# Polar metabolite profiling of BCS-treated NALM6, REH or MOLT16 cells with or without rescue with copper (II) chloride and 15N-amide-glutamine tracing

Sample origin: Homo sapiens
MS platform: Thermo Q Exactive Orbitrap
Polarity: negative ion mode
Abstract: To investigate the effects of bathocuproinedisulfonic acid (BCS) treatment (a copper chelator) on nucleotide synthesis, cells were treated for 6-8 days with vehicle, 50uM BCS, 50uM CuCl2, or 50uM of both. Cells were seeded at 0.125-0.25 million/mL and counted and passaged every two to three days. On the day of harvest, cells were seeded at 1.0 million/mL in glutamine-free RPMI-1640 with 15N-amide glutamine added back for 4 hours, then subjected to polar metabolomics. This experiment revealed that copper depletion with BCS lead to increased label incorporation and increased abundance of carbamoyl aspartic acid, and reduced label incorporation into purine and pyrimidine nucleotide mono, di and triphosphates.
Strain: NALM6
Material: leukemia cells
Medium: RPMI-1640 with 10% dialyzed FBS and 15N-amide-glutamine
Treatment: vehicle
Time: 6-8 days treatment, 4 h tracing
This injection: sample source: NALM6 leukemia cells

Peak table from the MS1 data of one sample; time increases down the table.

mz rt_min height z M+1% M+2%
389.014 9.73 2.0e5 - - -
343.092 9.73 2.0e5 - - -
539.025 9.73 1.7e5 - - -
172.027 9.73 1.7e5 - - -
378.048 9.73 1.7e5 - - -
121.042 9.73 1.7e5 - - -
303.055 9.73 1.7e5 - - -
483.106 9.73 1.7e5 - - -
574.034 9.73 1.6e5 - - -
227.203 9.73 1.6e5 - - -
662.103 9.73 1.6e5 - - -
398.956 9.73 1.6e5 - - -
249.062 9.73 1.6e5 - - -
108.005 9.73 1.5e5 - - -
586.993 9.73 1.5e5 - - -
493.066 9.73 1.5e5 - - -
273.026 9.73 1.4e5 - - -
348.062 9.73 1.4e5 - - -
123.058 9.73 1.4e5 - - -
556.106 9.73 1.4e5 - - -
341.073 9.73 1.4e5 - - -
262.057 9.73 1.4e5 - - -
289.038 9.73 1.4e5 - - -
142.016 9.73 1.3e5 - - -
523.076 9.73 1.3e5 - - -
185.113 9.76 1.8e5 - - -
367.007 9.78 3.4e5 - - -
96.009 9.78 1.8e5 - - -
233.156 9.78 1.5e5 - - -
153.992 9.81 1.6e5 - - -
350.976 9.83 1.2e6 1 15 -
75.009 9.83 1.1e6 - - -
220.148 9.83 5.8e5 - - -
71.014 9.83 5.3e5 - - -
110.026 9.83 5.0e5 - - -
109.042 9.83 3.5e5 - - -
88.041 9.83 3.5e5 - - -
115.042 9.83 2.2e5 - - -
219.176 9.83 2.0e5 - - -
199.172 9.83 1.4e5 - - -
